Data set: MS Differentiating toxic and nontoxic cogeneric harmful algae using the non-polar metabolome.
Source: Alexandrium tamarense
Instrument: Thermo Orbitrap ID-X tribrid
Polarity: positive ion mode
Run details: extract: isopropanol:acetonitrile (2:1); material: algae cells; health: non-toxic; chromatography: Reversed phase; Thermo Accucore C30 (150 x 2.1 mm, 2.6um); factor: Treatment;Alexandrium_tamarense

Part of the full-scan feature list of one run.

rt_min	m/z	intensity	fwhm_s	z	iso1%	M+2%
6.85	912.708	4.3e6	3	1	75	19
6.85	537.572	3.7e6	3	1	41	-
6.86	884.676	1.2e8	3	1	66	20
6.86	954.754	1.1e7	3	1	71	27
6.86	968.770	7.1e6	3	1	63	23
6.88	934.692	2.8e8	4	1	68	24
6.88	1004.770	1.8e7	4	1	73	25
6.88	1018.786	1.1e7	4	1	75	31
6.88	939.647	8.7e6	5	1	67	24
6.88	962.723	6.8e6	4	1	79	29
6.89	922.693	3.8e6	4	1	74	29
6.90	832.645	1.4e8	3	1	57	17
6.90	902.723	1.3e7	3	1	64	22
6.90	916.739	8.5e6	3	1	61	20
6.91	858.661	1.3e7	4	1	57	-
6.91	837.600	6.6e6	4	1	57	21
6.93	932.734	4.0e6	6	1	70	-
6.94	871.573	6.6e6	4	1	60	18
6.94	391.284	5.5e6	33	-	-	-
6.95	885.680	3.1e7	4	1	73	-
6.95	910.692	1.3e7	4	1	64	18
6.95	889.632	3.9e6	3	1	56	-
6.97	960.707	4.5e7	3	1	67	22
6.97	840.729	5.5e6	4	1	45	18
6.98	1054.297	8.6e6	3	1	99	77
6.98	894.739	4.8e6	3	1	67	22
6.98	862.691	4.0e6	4	1	65	19
6.98	964.817	3.9e6	4	1	67	20
6.99	834.661	1.1e8	3	1	59	17
6.99	904.739	1.0e7	3	1	62	25
6.99	839.616	8.4e6	3	1	54	17
6.99	918.755	6.5e6	3	1	67	30
7.00	860.676	1.2e7	3	-	-	-
7.03	858.661	9.8e6	4	1	64	-
7.03	782.666	5.3e6	3	1	52	14
7.03	941.663	4.9e6	7	1	71	19
7.03	796.682	3.5e6	3	1	51	17
7.04	936.708	7.8e7	4	1	70	23
7.04	886.692	6.0e7	4	1	61	20
7.04	1006.786	5.6e6	4	1	66	23
7.04	956.770	5.1e6	4	1	77	-
7.04	891.647	3.4e6	4	1	65	-
7.04	970.786	3.4e6	4	1	66	-
7.04	1020.802	3.2e6	4	1	82	30
7.05	912.708	1.7e7	4	1	68	18
7.05	1072.802	8.2e6	4	1	74	28
7.05	986.723	7.2e7	3	1	71	25
7.05	962.723	4.5e7	4	1	72	22
7.05	974.723	5.0e6	3	1	70	30
7.05	610.613	4.2e6	3	1	43	8
7.05	1056.802	3.2e6	3	1	78	29
7.05	991.678	3.2e6	4	1	68	28
7.06	1098.818	7.4e6	3	1	75	28
7.07	1224.865	1.1e7	3	1	78	29
7.10	1128.316	8.8e6	4	1	99	87
7.10	893.663	3.8e6	3	1	56	20
7.10	1506.122	3.3e6	3	1	106	58
7.11	888.707	4.3e7	4	1	64	20
7.11	958.786	4.3e6	4	1	64	24
7.12	943.678	8.4e6	3	1	65	23
7.12	966.755	4.7e6	3	1	65	26
7.13	938.723	1.5e8	3	1	66	24
7.13	1012.739	1.2e7	3	1	71	25
7.13	1008.802	1.0e7	3	1	75	29
7.13	1022.817	7.0e6	3	1	74	25
7.14	1058.817	4.1e6	4	1	73	33
7.15	988.739	7.6e7	3	1	74	27
7.15	836.677	4.4e7	4	1	56	15
7.15	906.755	5.2e6	4	1	63	23
7.16	860.677	2.7e8	4	1	60	16
7.16	886.692	1.2e8	4	1	62	-
7.16	930.755	2.6e7	3	1	61	17
7.16	944.770	1.5e7	3	1	68	20
7.16	956.770	8.8e6	3	1	87	-
7.16	970.786	5.9e6	4	1	68	-
7.17	865.631	1.0e7	4	1	60	15
7.17	891.647	4.4e6	4	1	60	-
7.17	874.692	3.7e6	3	1	57	16
7.21	964.739	3.4e7	4	1	67	24
7.22	1014.754	5.4e7	4	1	76	26
7.22	1202.335	8.7e6	3	1	107	102
7.24	843.647	5.6e6	4	1	54	20
7.25	838.692	1.1e8	3	1	58	16
7.25	908.770	1.1e7	4	1	60	20
7.25	699.596	9.4e6	4	1	42	10
7.25	922.786	6.3e6	4	1	70	21
7.25	800.716	3.3e6	4	1	52	13
7.26	862.692	1.8e8	4	1	60	19
7.26	888.708	1.6e8	4	1	64	18
7.26	932.770	1.4e7	4	1	69	23
7.26	958.786	1.2e7	4	1	66	19
7.26	946.786	8.6e6	4	1	81	28
7.26	867.647	7.8e6	4	1	53	18
7.26	972.802	7.4e6	4	1	68	20
7.26	893.663	6.3e6	4	1	62	20
7.26	786.701	5.8e6	4	1	54	20
7.26	850.692	3.8e6	4	1	61	20
7.28	1534.153	9.5e6	4	1	103	50
7.28	786.661	1.2e7	4	1	50	18
7.29	940.739	8.2e7	4	1	69	23
